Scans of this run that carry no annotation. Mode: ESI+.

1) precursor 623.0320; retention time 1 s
289.930=4, 331.944=9, 351.951=7, 353.947=4, 373.956=4, 393.964=18, 413.970=11, 415.964=11, 455.983=16, 457.977=5, 475.990=18, 477.985=30, 540.004=82, 541.008=9, 558.015=28, 623.032=100

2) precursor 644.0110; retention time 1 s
322.889=4, 582.982=5, 602.023=29, 603.025=6, 622.026=7, 637.970=5, 644.010=100

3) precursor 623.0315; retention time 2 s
125.965=4, 289.931=7, 291.924=4, 331.944=10, 351.952=8, 353.946=4, 393.963=21, 413.970=14, 415.966=12, 455.983=18, 457.980=5, 475.990=22, 477.985=34, 478.983=5, 540.004=99, 541.007=9, 558.015=30, 623.032=100

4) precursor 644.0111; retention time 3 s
517.994=8, 602.020=31, 603.027=5, 622.013=6, 644.007=100

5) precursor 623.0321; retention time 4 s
289.930=5, 291.926=4, 331.943=11, 351.950=8, 353.946=5, 393.964=19, 395.960=4, 413.971=12, 415.966=12, 455.983=17, 457.979=5, 475.990=18, 477.985=31, 478.985=4, 540.005=85, 541.006=8, 558.015=28, 623.032=100

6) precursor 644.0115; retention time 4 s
294.932=5, 324.046=5, 582.007=7, 597.970=5, 602.022=46, 622.021=9, 644.011=100

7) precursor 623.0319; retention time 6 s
125.963=4, 287.935=4, 289.930=6, 291.926=4, 331.943=11, 333.937=4, 351.951=7, 393.964=18, 413.971=12, 415.965=11, 455.983=16, 457.979=6, 475.990=20, 477.986=32, 540.004=84, 541.005=8, 558.016=27, 623.032=100

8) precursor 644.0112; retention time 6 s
463.280=8, 517.997=10, 540.000=7, 582.010=8, 602.020=53, 619.961=5, 622.021=9, 639.989=5, 644.013=100

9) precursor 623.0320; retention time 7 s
269.922=5, 289.930=6, 331.943=9, 351.952=7, 353.947=4, 373.954=4, 393.963=21, 395.958=4, 413.971=12, 415.967=13, 455.982=16, 457.978=5, 475.990=19, 477.985=35, 540.004=88, 541.007=9, 558.015=29, 623.032=100

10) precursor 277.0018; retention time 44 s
118.895=5, 154.040=4, 155.048=3, 181.053=9, 195.071=16, 196.079=24, 197.080=3, 228.071=4, 259.979=66, 260.981=9, 261.977=68, 262.979=10, 275.004=97, 277.001=100

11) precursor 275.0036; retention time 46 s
105.887=5, 106.959=5, 115.975=5, 118.895=44, 133.920=8, 135.901=10, 136.908=15, 150.977=6, 166.972=18, 181.052=13, 184.984=9, 194.968=17, 195.070=15, 195.931=9, 196.080=27, 259.979=68, 261.979=60, 275.003=100

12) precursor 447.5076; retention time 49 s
136.948=100, 154.960=59, 172.973=19, 214.898=12, 232.912=12, 250.925=12, 318.985=9, 327.987=8, 338.984=7, 347.994=7, 348.985=11, 359.987=8, 368.993=12, 369.991=17, 378.997=21

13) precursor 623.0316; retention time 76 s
289.932=5, 290.916=5, 331.943=7, 351.953=6, 352.934=4, 353.944=4, 393.963=14, 395.960=4, 413.975=6, 415.966=12, 455.984=7, 475.990=16, 477.984=27, 478.982=6, 540.003=79, 541.005=10, 558.016=24, 623.031=100

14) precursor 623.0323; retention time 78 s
125.962=4, 269.922=4, 287.935=5, 289.929=5, 291.930=5, 331.941=11, 351.954=7, 393.965=21, 395.955=5, 413.971=10, 415.965=11, 455.984=15, 475.990=21, 477.984=37, 540.004=92, 541.013=10, 558.014=35, 623.030=100

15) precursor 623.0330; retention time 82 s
125.964=4, 289.933=4, 331.944=6, 351.957=4, 393.964=19, 395.957=5, 413.970=8, 415.967=6, 455.980=14, 457.981=5, 475.992=16, 477.986=30, 478.978=4, 540.003=70, 541.008=9, 558.015=28, 623.031=100

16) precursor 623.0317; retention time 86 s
125.963=5, 289.931=6, 311.935=6, 331.941=12, 351.951=6, 353.948=5, 373.955=5, 393.962=25, 395.963=5, 413.968=9, 415.964=7, 455.983=20, 475.991=19, 477.986=34, 540.004=92, 541.006=13, 558.014=32, 623.032=100

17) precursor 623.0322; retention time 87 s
289.928=5, 331.943=8, 333.940=5, 351.953=9, 393.964=19, 413.969=14, 415.964=12, 455.983=14, 457.977=6, 475.989=17, 477.985=28, 540.004=77, 541.005=9, 558.015=29, 623.032=100

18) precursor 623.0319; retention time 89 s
269.921=5, 289.931=7, 290.914=4, 331.941=8, 351.952=8, 352.935=5, 393.963=18, 395.964=6, 413.971=14, 415.968=15, 455.980=18, 457.977=4, 475.991=18, 477.984=34, 540.004=91, 541.005=12, 558.015=27, 623.031=100

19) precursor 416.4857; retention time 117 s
136.947=25, 152.924=13, 154.961=12, 170.935=20, 177.068=9, 197.953=14, 215.968=21, 257.966=11, 275.974=7, 279.050=6, 339.179=31, 340.972=7, 363.030=16, 374.977=8, 382.187=6, 405.025=11, 413.204=14, 414.209=100

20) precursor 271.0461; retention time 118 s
72.008=2, 78.986=1, 118.897=2, 119.019=3, 121.000=2, 142.965=1, 150.974=2, 152.994=14, 153.997=1, 160.978=1, 163.017=2, 166.970=1, 194.970=1, 220.986=1, 225.036=1, 243.050=1, 253.029=1, 271.046=100

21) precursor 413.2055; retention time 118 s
97.908=5, 137.895=6, 150.929=5, 152.921=7, 170.933=5, 179.942=9, 197.955=18, 215.967=11, 222.090=5, 225.022=5, 255.074=23, 269.931=5, 273.088=21, 291.100=39, 292.100=6, 363.028=6, 381.173=8, 413.205=100

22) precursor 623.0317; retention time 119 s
289.929=5, 331.944=8, 351.949=7, 353.943=4, 373.957=6, 393.962=16, 395.961=4, 413.971=11, 415.965=11, 455.982=16, 457.982=6, 475.991=19, 477.984=33, 478.981=4, 540.004=81, 541.006=9, 558.013=23, 623.031=100

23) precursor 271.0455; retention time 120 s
84.926=1, 87.988=1, 118.896=2, 119.019=4, 121.000=1, 134.954=1, 145.003=1, 150.975=1, 152.994=17, 153.997=2, 162.950=1, 163.015=2, 165.958=1, 166.969=1, 182.001=1, 194.972=2, 229.034=1, 271.046=100

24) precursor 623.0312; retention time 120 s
289.931=5, 331.945=10, 351.953=7, 353.945=4, 373.954=4, 393.961=18, 395.961=5, 413.970=16, 415.964=16, 455.984=17, 475.986=19, 477.985=33, 540.004=95, 541.007=9, 558.014=34, 623.032=100

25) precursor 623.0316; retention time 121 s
289.927=4, 291.926=4, 311.934=4, 331.944=9, 351.952=7, 393.962=16, 395.959=4, 413.969=8, 415.967=12, 455.980=14, 457.980=5, 475.989=12, 477.984=24, 540.004=67, 541.006=6, 558.015=19, 559.021=3, 623.031=100

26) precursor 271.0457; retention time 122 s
72.008=3, 78.986=5, 80.983=3, 87.988=9, 118.897=3, 119.023=6, 136.910=4, 152.992=10, 160.980=3, 163.016=3, 166.973=6, 180.964=4, 184.980=3, 194.971=8, 195.931=3, 220.987=10, 243.052=3, 271.046=100

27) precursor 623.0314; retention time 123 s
289.926=6, 331.944=8, 351.951=7, 353.945=5, 393.963=15, 413.969=12, 415.965=13, 455.982=14, 457.981=5, 475.988=15, 477.984=27, 540.004=88, 541.009=10, 558.014=26, 623.031=100

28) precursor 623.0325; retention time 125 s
287.936=5, 289.930=5, 309.941=4, 331.945=6, 351.953=8, 353.947=4, 393.962=15, 413.970=13, 415.964=12, 455.984=13, 475.989=16, 477.986=32, 540.003=85, 541.008=12, 558.016=24, 623.030=100

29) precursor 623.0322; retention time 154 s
289.932=7, 331.942=9, 333.938=4, 351.951=9, 353.947=5, 393.962=21, 395.958=4, 413.970=13, 415.966=12, 455.982=15, 457.978=6, 475.990=20, 477.986=34, 540.004=85, 541.007=10, 558.015=30, 623.031=100

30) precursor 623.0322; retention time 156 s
269.922=4, 289.929=6, 331.944=12, 333.939=5, 351.950=7, 373.958=4, 393.962=21, 413.970=12, 415.965=14, 455.982=19, 457.976=5, 475.990=20, 477.984=33, 540.004=89, 541.005=10, 558.015=27, 623.032=100

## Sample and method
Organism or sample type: Cyanobacteria
Mass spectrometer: maXis
Preparation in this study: Extracts and SPE fractions; UltiMate 3000 UPLC, Kinetex 1.7 um C18 column (50x2.1 mm), maXis Impact HD Q-TOF with ESI, Bruker.
Method: C18 reversed phase, ESI, maXis Q-TOF
Title: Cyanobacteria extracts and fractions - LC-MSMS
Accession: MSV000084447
